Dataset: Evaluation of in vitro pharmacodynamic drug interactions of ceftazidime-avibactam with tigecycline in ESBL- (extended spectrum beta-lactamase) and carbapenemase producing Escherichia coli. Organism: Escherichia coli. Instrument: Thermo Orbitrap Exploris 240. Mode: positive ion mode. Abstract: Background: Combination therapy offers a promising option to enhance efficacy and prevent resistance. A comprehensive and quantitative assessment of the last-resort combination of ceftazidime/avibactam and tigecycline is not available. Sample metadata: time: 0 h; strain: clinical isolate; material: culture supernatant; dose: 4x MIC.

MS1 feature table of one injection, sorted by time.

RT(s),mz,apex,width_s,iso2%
139,539.286,4.9e5,11,-
140,300.155,1.6e6,12,-
140,377.145,1.3e6,6,-
140,449.273,8.8e5,13,-
140,229.147,5.6e5,28,-
140,465.247,5.3e5,12,-
140,353.171,4.9e5,18,-
141,139.050,3.0e6,6,-
141,601.344,1.5e6,20,-
141,231.163,1.0e6,20,-
141,599.328,8.3e5,19,-
141,403.153,6.7e5,7,-
141,229.161,6.7e5,6,-
142,251.141,1.2e6,16,-
142,677.434,7.3e5,10,-
142,374.171,5.7e5,11,-
143,505.302,6.0e6,13,5
143,277.118,2.3e6,12,-
143,621.323,8.7e5,18,-
143,378.238,8.2e5,12,-
143,337.223,7.5e5,14,-
143,553.229,6.6e5,6,-
143,233.128,6.1e5,10,-
144,754.506,1.7e6,10,-
144,303.191,8.7e5,7,-
144,604.333,6.6e5,10,-
144,356.265,6.0e5,9,-
144,355.176,5.1e5,6,-
145,132.102,5.8e6,5,-
145,99.092,3.8e6,6,-
145,327.191,5.1e5,21,-
146,615.359,6.0e6,12,10
146,288.098,1.4e6,6,-
146,306.108,1.4e6,6,-
146,245.237,1.2e6,7,-
146,489.364,1.1e6,11,-
146,544.334,1.1e6,16,-
146,573.405,9.2e5,12,-
146,698.395,9.1e5,11,-
146,644.441,8.8e5,36,-
146,521.297,7.8e5,9,-
146,408.260,6.9e5,18,-
146,525.376,5.7e5,9,-
147,550.287,1.8e6,6,-
148,199.180,2.5e6,13,-
148,360.213,1.5e6,87,-
148,659.433,6.6e5,29,-
148,618.349,5.7e5,12,-
149,246.183,3.5e6,18,-
149,376.223,3.1e6,10,-
149,572.401,3.0e6,11,-
149,358.208,1.5e6,7,-
149,305.149,1.4e6,8,-
149,61.297,1.0e6,19,-
149,323.139,9.8e5,7,-
149,537.375,8.8e5,7,-
149,209.128,8.6e5,18,-
149,505.229,7.6e5,18,-
149,562.380,6.9e5,21,-
149,426.307,6.9e5,5,-
149,658.399,6.7e5,15,-
149,153.102,6.3e5,10,-
149,590.354,5.4e5,16,-
150,132.102,5.6e6,6,-
150,245.179,3.5e6,11,-
150,360.195,1.3e6,11,-
150,405.165,9.7e5,27,-
150,576.396,6.8e5,15,-
150,445.302,6.1e5,14,-
150,435.258,6.1e5,9,-
151,90.055,1.5e6,93,-
151,245.238,9.1e5,15,-
151,231.164,8.0e5,11,-
151,245.135,7.3e5,8,-
151,231.158,5.1e5,32,-
152,560.401,1.6e6,23,-
152,477.247,7.7e5,11,-
152,273.132,5.0e5,20,-
153,657.455,2.1e6,11,-
153,657.396,1.9e6,18,-
153,118.122,1.6e6,9,-
153,392.192,1.6e6,7,-
153,461.273,1.6e6,12,-
153,251.141,1.6e6,17,-
153,574.417,1.5e6,10,-
153,558.386,1.5e6,16,-
153,741.494,9.1e5,12,-
153,258.144,7.8e5,19,-
153,580.381,7.5e5,10,-
153,89.042,7.2e5,6,-
153,229.147,6.1e5,15,-
153,851.559,5.7e5,11,-
153,877.574,5.4e5,11,-
153,502.323,4.9e5,13,-
153,227.139,2.5e6,15,-
154,268.129,2.9e6,10,-
154,245.199,9.2e5,12,-
154,251.204,5.6e5,19,-
155,566.365,9.8e5,27,-
156,287.160,2.1e6,28,-
156,228.417,8.2e5,19,-
156,498.328,6.2e5,14,-
157,137.046,3.4e6,7,-
157,441.298,2.3e6,21,-
157,740.490,2.1e6,12,-
157,251.159,2.0e6,33,-
157,94.065,9.2e5,7,-
157,306.108,8.6e5,6,-
157,366.179,8.1e5,18,-
157,570.349,6.2e5,23,-
157,677.420,5.2e5,8,-
158,715.422,1.1e6,19,-
159,70.065,3.6e6,29,-
159,766.506,2.3e6,17,11
159,251.157,1.9e6,30,-
159,120.081,1.4e6,5,-
159,385.281,1.3e6,8,-
159,328.210,1.3e6,8,-
159,468.245,8.9e5,15,-
159,253.154,6.3e5,11,-
159,62.788,5.2e5,9,-
159,328.206,5.2e5,6,-
160,578.366,2.8e6,21,-
160,183.113,1.4e6,10,-
160,259.111,5.4e5,9,-
160,308.171,5.3e5,7,-
161,457.229,2.2e6,14,-
161,328.233,1.3e6,15,-
161,87.100,8.7e5,6,-
162,293.113,3.0e6,18,-
162,100.076,2.1e6,55,-
162,169.133,7.8e5,14,-
162,798.459,4.9e5,21,-
163,229.118,5.0e6,14,-
163,643.438,2.8e6,37,-
163,70.064,2.3e6,23,-
163,115.086,6.1e5,17,-
164,329.220,1.7e6,19,-
164,653.386,6.7e5,12,-
164,458.233,5.2e5,12,-
165,328.212,1.2e6,14,-
165,576.313,5.9e5,22,-
165,294.116,5.4e5,17,-
165,326.171,1.0e6,22,-
165,403.153,7.0e5,11,-
166,325.176,2.0e6,20,-
166,166.072,1.0e6,6,-
166,254.117,9.3e5,33,-
166,521.224,8.4e5,9,-
166,163.123,5.2e5,6,-
167,231.162,1.3e6,7,-
167,245.149,1.3e6,19,-
167,279.160,8.1e5,5,-
167,180.149,6.0e5,6,-
168,594.385,8.2e5,8,-
168,687.410,6.2e5,7,-
168,557.373,5.7e5,21,-
169,280.167,6.7e5,7,-
169,750.410,6.2e5,11,-
170,360.195,4.8e6,13,6
170,166.086,4.6e6,49,-
170,120.081,2.2e6,10,-
170,539.318,1.2e6,19,-
170,124.039,1.1e6,14,-
170,647.328,7.7e5,10,-
170,559.331,6.2e5,18,-
170,619.308,5.1e5,18,-
171,251.161,7.2e5,38,-
171,578.318,6.5e5,12,-
172,251.142,1.7e6,16,-
172,749.407,1.2e6,10,-
172,288.098,8.9e5,7,-
172,427.302,6.8e5,19,-
172,272.139,6.4e5,8,-
173,306.108,1.4e6,7,-
173,251.095,5.2e5,32,-
174,252.147,3.5e6,33,-
174,247.119,1.8e6,15,-
174,156.113,1.1e6,7,-
175,721.387,2.3e6,11,-
175,558.328,1.9e6,19,-
175,701.407,1.3e6,24,-
175,229.147,7.9e5,21,-
175,164.071,6.2e5,10,-
175,62.788,5.1e5,20,-
176,120.065,1.4e6,115,-
176,741.429,8.9e5,11,-
176,151.086,6.5e5,8,-
178,228.418,6.6e5,24,-
178,219.113,6.2e5,12,-
178,240.102,6.1e6,11,-
178,408.249,5.7e6,12,4
178,350.207,4.7e6,12,-
178,644.376,1.8e6,9,11
178,229.147,9.7e5,14,-
178,245.128,9.1e5,13,-
178,378.213,8.5e5,22,-
178,265.146,6.9e5,11,-
178,721.449,6.4e5,9,-
178,206.117,5.6e5,14,-
179,735.392,8.8e5,12,-
179,624.397,6.5e5,11,-
180,114.066,5.8e6,6,-
180,261.090,3.3e6,19,5
180,70.065,2.8e6,6,-
180,209.128,7.2e5,17,-
180,493.227,5.7e5,18,-
181,445.302,2.0e6,13,-
181,85.076,1.4e6,6,-
181,607.381,8.6e5,19,-
181,235.144,8.4e5,14,-
181,521.173,8.1e5,8,-
181,580.370,7.3e5,10,-
181,513.268,7.3e5,13,-
181,362.211,6.9e5,12,-
182,120.081,3.8e6,16,-
182,622.380,1.8e6,10,-
182,699.391,9.2e5,21,-
182,219.149,7.8e5,12,-
182,658.379,6.7e5,6,-
182,358.143,5.3e5,18,-
183,285.134,3.6e6,17,-
183,385.281,1.0e6,9,-
183,189.102,8.1e5,8,-
183,416.215,7.2e5,11,-
183,266.152,5.5e5,7,-
183,719.433,5.4e5,16,-
183,635.412,5.3e5,9,-
184,525.270,2.4e6,15,-
184,556.333,9.9e5,15,-
187,396.195,1.4e6,12,-
187,342.213,9.3e5,13,-
187,453.216,6.1e5,7,-
188,287.171,3.4e6,9,-
188,285.123,5.5e5,8,-
189,227.125,5.7e5,10,-
189,319.205,5.5e5,42,-
190,429.282,9.6e5,15,-
191,415.255,1.5e6,32,-
192,357.165,1.4e6,15,-
192,315.210,1.3e6,19,-
192,217.137,5.5e5,13,-
192,273.144,5.0e5,23,-
194,487.312,1.0e6,15,-
194,173.128,7.1e5,39,-
194,654.348,4.9e5,13,-
195,619.344,1.0e6,14,-
195,227.175,9.0e5,20,-
195,641.422,7.7e5,19,-
195,199.180,5.0e5,25,-
196,231.162,1.6e6,29,-
196,587.328,5.0e5,13,-
197,185.128,1.0e6,20,-
197,313.154,7.8e5,13,-
199,346.233,1.4e6,27,-
199,293.647,6.8e5,17,-
200,305.149,1.9e6,15,-
200,249.090,1.3e6,16,-
201,545.373,2.4e6,29,-
201,556.370,2.3e6,18,-
201,655.438,5.9e5,14,-
202,213.160,3.0e6,37,-
202,186.087,2.7e6,9,-
202,417.216,8.7e5,23,-
202,266.044,6.6e5,8,-
203,479.253,5.3e5,14,-
204,726.369,1.3e6,10,-
204,413.276,3.0e6,23,-
204,643.438,2.2e6,18,12
204,229.160,1.4e6,29,-
204,445.302,1.0e6,15,-
204,724.353,6.3e5,8,-
204,388.208,5.0e5,44,-
205,297.126,6.2e6,16,6
205,132.102,5.6e6,6,-
205,231.162,2.7e6,12,-
206,586.286,8.5e5,45,-
206,727.372,5.5e5,10,-
209,403.150,4.8e6,18,-
209,460.263,7.2e5,51,-
210,359.160,1.8e6,16,-
210,87.100,7.4e5,10,-
211,633.312,1.4e6,15,-
211,317.220,9.6e5,21,-
211,259.165,7.9e5,19,-
211,364.186,6.8e5,10,-
211,718.364,6.2e5,8,-
211,534.422,5.2e5,6,-
212,171.149,4.7e6,14,-
212,70.065,3.2e6,7,-
212,547.389,2.8e6,20,-
212,437.369,1.5e6,7,-
212,578.354,1.4e6,45,-
212,105.104,7.5e5,13,-
212,73.084,6.7e5,5,-
212,619.474,6.1e5,6,-
212,207.207,5.0e5,9,-
213,550.334,2.6e6,16,-
213,231.217,1.2e6,11,-
213,228.416,9.3e5,25,-
213,245.128,8.2e5,12,-
213,653.420,8.1e5,15,-
213,652.410,7.5e5,12,-
213,298.212,5.3e5,20,-
214,400.263,9.8e5,16,-
215,231.176,5.2e6,20,-
215,104.109,1.6e6,8,-
215,121.065,1.5e6,10,-
215,281.099,1.1e6,10,-
215,231.186,1.0e6,13,-
215,231.155,1.0e6,9,-
215,104.111,5.7e5,6,-
215,565.342,5.6e5,19,-
216,231.162,5.3e6,15,-
216,302.207,2.1e6,17,-
216,231.182,1.6e6,16,-
216,200.147,1.3e6,17,-
216,497.242,9.6e5,17,-
216,542.391,6.2e5,8,-
216,272.198,5.3e5,9,-
217,399.260,4.0e6,21,-
217,72.079,3.1e6,19,-
217,566.354,2.5e6,14,-
217,651.407,2.1e6,14,-
217,338.205,1.6e6,18,-
217,482.297,1.3e6,19,-
217,557.402,1.3e6,16,-
217,532.370,1.1e6,17,-
217,229.097,8.2e5,10,-
217,551.338,7.4e5,16,-
217,671.375,5.0e5,9,-
217,233.174,3.0e6,29,-
217,629.422,7.5e5,24,-
217,228.418,6.5e5,18,-
217,232.181,6.2e5,11,-
217,374.148,5.2e5,12,-
218,247.144,2.4e6,15,-
218,219.149,1.4e6,14,-
218,231.184,8.2e5,9,-
218,358.173,6.8e5,11,-
218,233.170,5.3e5,24,-
219,459.260,2.7e6,52,-
219,564.338,1.7e6,11,-
219,231.151,5.8e5,26,-
219,231.263,5.7e5,18,-
219,577.370,5.5e5,17,-
220,231.180,2.0e6,15,-
220,354.179,1.3e6,17,-
220,570.303,6.4e5,11,-
220,530.354,5.4e5,17,-
221,185.165,4.3e6,33,-
221,279.133,8.6e5,23,-
221,229.148,8.5e5,19,-
221,462.246,7.7e5,22,-
221,585.407,7.3e5,9,-
222,232.167,5.7e6,24,-
222,271.189,3.6e6,12,-
222,67.548,5.1e5,9,-
223,491.286,6.1e6,19,-
223,236.116,1.0e6,31,-
223,548.365,7.9e5,25,-
223,461.333,5.5e5,18,-
224,112.087,2.3e6,11,-
224,342.249,8.7e5,11,-
224,257.186,6.4e5,38,-
225,270.183,2.0e6,9,-
225,231.123,1.4e6,8,-
225,231.220,1.4e6,10,-
225,86.095,9.0e5,20,-
225,131.101,6.9e5,9,-
225,231.188,5.2e5,15,-
225,186.168,5.1e5,25,-
227,562.380,7.0e5,14,-
227,556.333,5.1e5,16,-
228,87.100,1.4e6,11,-
228,73.084,4.9e5,6,-
229,492.289,1.6e6,19,-
229,639.419,1.1e6,10,-
229,723.391,1.1e6,17,-
229,200.128,8.5e5,15,-
229,548.319,6.3e5,7,-
229,780.515,5.0e5,16,-
229,385.244,3.7e6,16,-
229,461.242,2.8e6,24,-
230,493.229,1.9e6,20,-
230,259.129,6.6e5,14,-
231,221.092,4.2e6,17,-
231,627.406,1.5e6,10,-
231,209.128,5.5e5,8,-
232,271.176,9.8e5,16,-
233,639.405,5.7e5,9,-
234,221.103,7.9e5,19,-
234,69.070,5.1e5,5,-
235,160.133,2.9e6,21,-
235,120.081,2.0e6,34,-
236,270.184,8.2e5,6,-
237,131.118,2.2e6,16,-
237,542.354,1.3e6,17,-
238,779.512,1.2e6,14,-
238,159.113,5.7e5,26,-
